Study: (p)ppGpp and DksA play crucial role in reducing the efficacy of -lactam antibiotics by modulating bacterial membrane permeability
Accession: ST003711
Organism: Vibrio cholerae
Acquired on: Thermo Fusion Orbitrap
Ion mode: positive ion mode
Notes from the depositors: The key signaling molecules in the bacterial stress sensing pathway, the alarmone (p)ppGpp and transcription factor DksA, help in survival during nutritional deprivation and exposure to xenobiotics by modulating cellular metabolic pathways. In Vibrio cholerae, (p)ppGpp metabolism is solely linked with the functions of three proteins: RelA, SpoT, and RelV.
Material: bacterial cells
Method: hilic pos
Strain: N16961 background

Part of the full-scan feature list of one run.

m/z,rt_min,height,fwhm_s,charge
140.0019,2.37,5.2e4,57,-
218.1751,2.37,4.0e4,21,1
258.2791,2.37,3.6e4,9,-
138.0550,2.37,1.5e4,9,-
395.3997,2.37,1.2e4,7,-
334.2952,2.37,9.8e3,9,-
435.6451,2.37,8.7e3,12,-
187.1264,2.37,7.4e3,58,-
112.0506,2.37,6.2e3,14,-
322.1803,2.37,5.8e3,18,-
181.0285,2.40,5.2e4,57,-
186.8283,2.40,3.8e4,25,-
214.2529,2.40,2.4e4,9,-
326.0378,2.40,1.1e4,16,-
457.4004,2.40,7.4e3,9,-
408.9024,2.40,7.3e3,12,-
493.6037,2.40,6.9e3,9,-
410.8995,2.40,6.9e3,11,-
283.2246,2.40,6.9e3,21,-
922.3607,2.40,6.6e3,14,-
125.1074,2.40,6.0e3,25,-
218.1540,2.40,5.7e3,19,-
94.9297,2.40,5.3e3,7,-
285.2901,2.43,2.1e4,9,-
248.2221,2.43,1.4e4,9,-
261.0371,2.43,1.2e4,14,-
309.2466,2.43,8.2e3,39,-
306.8688,2.46,3.5e4,9,-
308.8663,2.46,1.7e4,9,-
166.0723,2.46,1.1e4,9,-
188.0917,2.46,8.8e3,11,-
318.3155,2.49,3.8e4,9,-
222.9770,2.49,2.0e4,12,-
296.9096,2.49,1.3e4,11,-
327.1067,2.49,9.8e3,25,-
357.3558,2.49,7.0e3,27,-
272.1003,2.52,7.1e4,9,-
170.0925,2.52,3.2e4,21,-
216.2322,2.52,2.5e4,7,-
258.1701,2.52,1.9e4,32,-
506.8278,2.52,1.6e4,19,-
116.0165,2.52,1.1e4,198,-
334.3034,2.52,8.0e3,71,-
221.1383,2.52,7.5e3,9,-
445.1201,2.52,7.1e3,62,-
175.9988,2.55,7.2e4,18,-
327.1128,2.55,7.1e4,25,1
295.0663,2.55,6.6e4,14,-
152.0567,2.55,4.0e4,26,-
331.1249,2.55,3.8e4,12,-
305.7147,2.55,2.1e4,5,-
322.8669,2.55,1.8e4,16,-
250.9135,2.55,9.0e3,12,-
184.1445,2.55,8.7e3,65,-
661.7931,2.55,7.8e3,10,-
203.2231,2.55,6.9e3,14,-
108.0809,2.55,5.7e3,12,-
674.9674,2.58,3.5e4,14,-
382.8227,2.58,3.1e4,16,-
442.9315,2.58,2.9e4,14,-
642.8663,2.58,2.6e4,12,-
166.9508,2.58,2.5e4,10,-
137.4731,2.58,2.0e4,14,-
303.9896,2.58,1.4e4,7,-
313.3216,2.58,1.4e4,7,-
601.0350,2.58,1.2e4,14,-
500.1040,2.58,1.2e4,16,-
274.0814,2.58,1.1e4,12,-
594.7912,2.58,9.9e3,12,-
590.7965,2.58,9.8e3,9,-
608.7680,2.58,9.3e3,12,-
610.7653,2.58,8.2e3,9,-
450.6107,2.58,7.9e3,44,-
568.9338,2.58,7.8e3,12,-
566.9365,2.58,7.7e3,14,-
160.0248,2.58,7.2e3,14,-
312.0376,2.58,6.9e3,9,-
467.1680,2.58,6.1e3,18,-
194.0673,2.58,6.0e3,12,-
315.2531,2.58,6.0e3,34,-
792.7284,2.58,5.8e3,7,-
199.0012,2.58,5.6e3,51,-
181.0097,2.58,5.5e3,10,-
340.9914,2.61,6.3e4,16,1
458.9054,2.61,3.2e4,14,-
380.8255,2.61,2.6e4,16,-
460.9026,2.61,2.6e4,14,-
314.3418,2.61,2.4e4,9,-
396.7995,2.61,2.0e4,16,-
444.9288,2.61,1.9e4,14,-
137.0609,2.61,1.9e4,12,-
580.7603,2.61,1.9e4,18,-
551.2501,2.61,1.8e4,10,-
324.8641,2.61,1.7e4,14,-
327.0936,2.61,1.6e4,10,-
119.0353,2.61,1.5e4,21,-
592.7941,2.61,1.4e4,14,-
644.8637,2.61,1.4e4,12,-
530.6879,2.61,1.3e4,16,-
136.9511,2.61,1.2e4,12,-
514.9857,2.61,1.2e4,12,-
578.7631,2.61,1.2e4,18,-
175.0308,2.61,1.1e4,14,-
366.8487,2.61,1.0e4,12,-
546.6621,2.61,9.8e3,16,-
342.2640,2.61,7.8e3,44,-
181.0832,2.61,7.4e3,16,-
243.2876,2.61,6.7e3,14,-
175.0239,2.61,6.0e3,12,-
174.9776,2.61,5.4e3,7,-
207.1591,2.61,5.3e3,30,-
499.3380,2.61,5.2e3,16,-
196.9836,2.64,6.1e4,16,-
332.2180,2.64,5.9e4,18,1
272.1857,2.64,4.5e4,9,-
430.8980,2.64,4.5e4,19,-
437.9981,2.64,3.1e4,23,-
412.3211,2.64,2.9e4,9,-
290.2843,2.64,2.9e4,9,-
398.7968,2.64,2.7e4,16,-
676.9645,2.64,2.3e4,16,1
136.6205,2.64,2.1e4,16,-
434.3127,2.64,1.8e4,18,-
137.1398,2.64,1.7e4,18,-
400.7941,2.64,1.6e4,14,-
110.0350,2.64,1.4e4,16,-
396.9187,2.64,1.3e4,18,-
137.0284,2.64,1.3e4,18,-
452.8799,2.64,1.2e4,18,-
475.9541,2.64,1.2e4,23,-
439.9953,2.64,1.2e4,21,-
422.0241,2.64,1.2e4,21,-
114.0663,2.64,1.1e4,25,-
548.6592,2.64,1.0e4,10,-
454.8771,2.64,1.0e4,16,-
402.0214,2.64,1.0e4,16,-
508.8252,2.64,8.6e3,18,-
656.6901,2.64,8.3e3,14,-
370.1740,2.64,7.4e3,21,-
562.7891,2.64,7.1e3,16,-
139.0696,2.64,6.5e3,83,-
462.9000,2.64,6.5e3,9,-
300.2017,2.64,6.4e3,58,-
175.1373,2.64,6.2e3,12,-
244.2635,2.67,5.7e4,9,1
432.8952,2.67,4.2e4,18,-
320.9886,2.67,3.3e4,18,-
394.9211,2.67,2.7e4,16,-
137.0666,2.67,1.8e4,14,-
448.3648,2.67,1.7e4,7,-
640.8692,2.67,1.5e4,14,-
582.7577,2.67,1.5e4,16,-
658.9936,2.67,1.3e4,12,-
384.8200,2.67,1.1e4,16,-
468.2722,2.67,1.0e4,25,-
378.9472,2.67,1.0e4,18,-
660.9907,2.67,9.9e3,12,-
184.0639,2.67,8.0e3,12,-
649.9664,2.67,7.5e3,12,-
434.2446,2.67,6.8e3,18,-
790.7311,2.67,6.7e3,12,-
217.1547,2.70,6.1e4,11,-
348.0915,2.70,1.9e4,23,-
158.0125,2.70,1.8e4,57,-
414.9240,2.70,1.8e4,19,-
165.0509,2.70,1.7e4,53,-
416.9213,2.70,1.5e4,18,-
564.7864,2.70,1.2e4,18,-
504.8305,2.70,1.2e4,18,-
532.6852,2.70,1.0e4,16,-
537.1656,2.70,8.7e3,35,-
654.6927,2.70,8.2e3,18,-
634.4185,2.70,8.2e3,16,-
490.8537,2.70,7.5e3,16,-
587.8606,2.70,6.1e3,18,-
640.7161,2.70,5.7e3,11,-
311.1463,2.73,6.2e4,12,1
474.2682,2.73,4.5e4,7,-
427.0877,2.73,2.1e4,9,-
455.1656,2.73,1.2e4,39,-
434.8926,2.73,1.1e4,18,-
305.0147,2.73,9.9e3,16,-
310.3104,2.73,9.0e3,9,-
488.8565,2.73,8.2e3,16,-
200.0230,2.73,6.2e3,11,-
451.1730,2.73,5.4e3,14,-
404.1427,2.76,4.6e4,14,1
269.1013,2.76,2.5e4,18,-
326.1477,2.76,1.9e4,9,-
364.9816,2.76,1.4e4,18,-
164.0567,2.76,1.3e4,16,-
525.2809,2.76,6.4e3,27,-
543.1348,2.76,5.7e3,7,-
266.0885,2.79,1.4e4,14,-
497.5983,2.79,1.0e4,49,-
721.5066,2.79,7.1e3,42,-
306.2640,2.79,7.0e3,23,-
309.2466,2.79,6.1e3,23,-
246.2064,2.81,7.3e4,12,1
189.0734,2.81,4.0e4,16,-
205.0473,2.81,3.8e4,16,-
275.0751,2.81,3.2e4,19,-
253.0932,2.81,2.6e4,19,-
450.1023,2.81,1.5e4,9,-
204.0282,2.81,1.2e4,16,-
441.3324,2.81,1.0e4,7,-
520.1900,2.81,8.6e3,9,-
118.1227,2.81,8.5e3,95,-
412.1463,2.81,8.4e3,9,-
402.9377,2.81,7.7e3,11,-
841.5996,2.81,7.0e3,14,-
156.9840,2.81,5.4e3,23,-
166.0724,2.84,6.7e4,16,-
561.4109,2.84,2.7e4,7,-
543.2047,2.84,2.6e4,7,-
137.1074,2.84,1.6e4,11,-
329.0050,2.84,9.1e3,19,-
485.9080,2.87,3.2e4,9,-
318.2024,2.87,3.1e4,18,-
665.0760,2.87,2.7e4,7,-
566.1495,2.87,2.6e4,7,-
452.9711,2.87,2.4e4,9,-
649.7470,2.87,2.0e4,9,-
577.8120,2.87,1.7e4,9,-
503.8795,2.87,1.5e4,9,-
707.7056,2.87,1.5e4,7,-
635.7707,2.87,1.3e4,9,-
561.8377,2.87,1.2e4,9,-
631.7758,2.87,1.1e4,9,-
647.7496,2.87,1.1e4,7,-
723.6795,2.87,1.0e4,7,-
335.1578,2.87,1.0e4,7,-
429.9476,2.87,9.9e3,7,-
709.7030,2.87,9.7e3,9,-
292.0462,2.87,8.5e3,14,-
600.8362,2.87,8.4e3,7,-
510.9296,2.87,7.9e3,7,-
543.8666,2.87,7.8e3,7,-
349.1970,2.87,7.3e3,7,-
235.1904,2.87,5.9e3,48,-
191.1040,2.87,5.3e3,12,-
409.9782,2.90,6.1e4,9,-
499.8847,2.90,5.2e4,9,1
627.1201,2.90,3.8e4,9,-
483.9107,2.90,3.5e4,11,-
575.8145,2.90,3.5e4,9,-
573.8172,2.90,2.8e4,11,-
411.9755,2.90,2.7e4,9,-
168.0655,2.90,2.7e4,9,-
320.1454,2.90,2.6e4,9,-
559.8406,2.90,2.4e4,9,-
557.8434,2.90,2.1e4,11,-
144.0656,2.90,2.1e4,9,-
649.1019,2.90,1.7e4,7,-
633.7731,2.90,1.6e4,9,-
526.9037,2.90,1.6e4,9,-
651.7443,2.90,1.4e4,9,-
725.6767,2.90,1.0e4,9,-
320.2946,2.90,9.2e3,7,-
320.0719,2.90,9.0e3,9,-
781.6382,2.90,7.6e3,7,-
467.9368,2.90,7.3e3,7,-
469.9341,2.90,7.3e3,7,-
284.0532,2.90,7.3e3,7,-
691.7318,2.90,7.0e3,7,-
653.7424,2.90,6.7e3,7,-
379.1977,2.90,6.2e3,7,-
855.5741,2.90,6.0e3,14,-
126.0550,2.90,6.0e3,7,-
289.2374,2.90,5.3e3,11,-
272.2947,2.93,2.0e4,9,-
385.3425,2.93,1.3e4,9,-
272.1857,2.93,1.1e4,11,-
309.2272,2.93,9.7e3,205,-
294.1446,2.93,9.2e3,7,-
283.2245,2.93,6.9e3,25,-
328.2230,2.96,2.3e4,21,-
403.2552,2.96,1.1e4,9,-
297.2173,2.96,9.9e3,44,-
840.6400,2.96,8.7e3,18,-
162.0583,2.96,8.4e3,7,-
882.4991,2.96,8.4e3,35,-
376.6782,2.96,6.4e3,12,-
268.8313,2.96,5.6e3,14,-
226.0822,2.99,3.6e4,7,-
397.1840,2.99,1.7e4,16,-
817.7135,2.99,1.5e4,18,-
318.1911,2.99,1.5e4,25,-
378.6753,2.99,1.4e4,11,-
857.5736,2.99,1.3e4,14,-
861.5694,2.99,1.3e4,18,-
838.6430,2.99,1.1e4,14,-
843.5981,2.99,1.1e4,18,-
815.7163,2.99,1.1e4,18,-
392.2181,2.99,1.0e4,9,-
859.5721,2.99,1.0e4,16,-
380.6725,2.99,9.7e3,19,-
878.5050,2.99,9.6e3,12,-
775.8550,2.99,9.5e3,18,-
845.5954,2.99,9.3e3,14,-
836.6458,2.99,9.1e3,18,-
842.6371,2.99,9.0e3,7,-
798.7818,2.99,9.0e3,34,-
822.6692,2.99,8.9e3,14,-
220.9015,2.99,8.7e3,53,-
419.6710,2.99,8.4e3,27,-
502.2436,2.99,8.2e3,170,-
906.3865,2.99,8.2e3,14,-
435.6450,2.99,7.9e3,19,-
868.5221,2.99,7.9e3,11,-
824.6663,2.99,7.8e3,18,-
513.5723,2.99,7.8e3,7,-
885.4575,2.99,7.7e3,18,-
863.5672,2.99,7.5e3,16,-
794.7874,2.99,7.5e3,35,-
526.5404,2.99,7.3e3,23,-
821.7080,2.99,7.2e3,16,-
864.5278,2.99,7.1e3,18,-
901.4320,2.99,7.1e3,9,-
423.6656,2.99,7.0e3,16,-
884.4969,2.99,6.7e3,12,-
903.4283,2.99,6.3e3,16,-
571.5306,2.99,5.8e3,19,-
349.7332,2.99,5.7e3,7,-
847.5928,2.99,5.6e3,16,-
569.5333,2.99,5.5e3,7,-
127.0727,3.02,5.6e4,16,-
372.2434,3.02,3.5e4,9,1
155.0540,3.02,1.3e4,9,-
357.2403,3.02,5.3e3,11,-
304.1867,3.05,5.1e4,9,-
389.2395,3.05,2.3e4,9,-
228.2686,3.08,3.0e4,9,-
364.1866,3.08,2.8e4,7,-
402.2338,3.08,1.1e4,7,-
342.1427,3.08,1.0e4,7,-
150.1125,3.11,5.4e4,7,-
446.2608,3.11,3.6e4,9,-
328.1269,3.11,3.3e4,7,-
334.1973,3.11,2.8e4,7,-
399.2602,3.11,2.0e4,7,-
443.2866,3.11,1.7e4,7,-
328.8995,3.11,1.6e4,14,-
444.2817,3.11,9.5e3,7,-
238.1159,3.11,9.1e3,7,-
330.8969,3.11,7.9e3,9,-
227.2230,3.11,5.7e3,35,-
246.1448,3.14,6.6e4,9,-
276.1554,3.14,4.9e4,9,-
254.9668,3.14,4.9e4,11,-
189.1234,3.14,4.9e4,7,-
260.1605,3.14,4.6e4,7,-
242.2842,3.14,3.9e4,14,-
331.1976,3.14,3.2e4,7,-
460.2769,3.14,3.0e4,9,-
224.0908,3.14,2.9e4,12,-
171.0279,3.14,2.7e4,16,-
330.2024,3.14,2.7e4,7,-
336.0705,3.14,2.5e4,19,-
170.1036,3.14,1.9e4,16,-
302.1496,3.14,1.6e4,9,-
316.1868,3.14,1.5e4,9,-
238.9929,3.14,1.3e4,12,-
425.2760,3.14,1.3e4,11,-
486.2923,3.14,1.2e4,9,-
430.2437,3.14,1.2e4,191,-
534.2911,3.14,1.1e4,163,-
132.1020,3.14,9.4e3,83,-
127.1230,3.14,7.0e3,76,-
165.1135,3.14,6.1e3,11,-
377.1456,3.17,6.3e4,23,1
291.2278,3.17,5.1e4,5,-
229.1547,3.17,4.6e4,7,-
300.1918,3.17,4.5e4,9,1
214.2529,3.17,3.9e4,7,-
298.1147,3.17,3.4e4,19,-
113.0477,3.17,2.9e4,14,-
314.2075,3.17,2.6e4,9,-
102.1278,3.17,2.3e4,122,-
270.2428,3.17,2.1e4,7,-
261.0498,3.17,1.9e4,11,-
95.0241,3.17,1.9e4,25,-
490.2648,3.17,1.8e4,168,-
415.1016,3.17,1.7e4,19,-
485.2577,3.17,1.7e4,164,-
347.1925,3.17,1.5e4,11,-
346.2224,3.17,1.2e4,12,-
252.1806,3.17,9.6e3,115,-
171.9884,3.17,9.4e3,14,-
284.2948,3.17,9.2e3,67,-
176.8753,3.17,8.8e3,34,-
312.9255,3.17,8.7e3,11,-
309.2466,3.17,7.2e3,172,-
226.1802,3.17,6.2e3,32,-
759.2219,3.17,6.2e3,46,-
764.3488,3.17,5.7e3,19,-
138.0662,3.20,7.1e4,148,-
680.4803,3.20,3.2e4,170,1
328.3211,3.20,3.1e4,7,-
228.2322,3.20,2.6e4,16,-
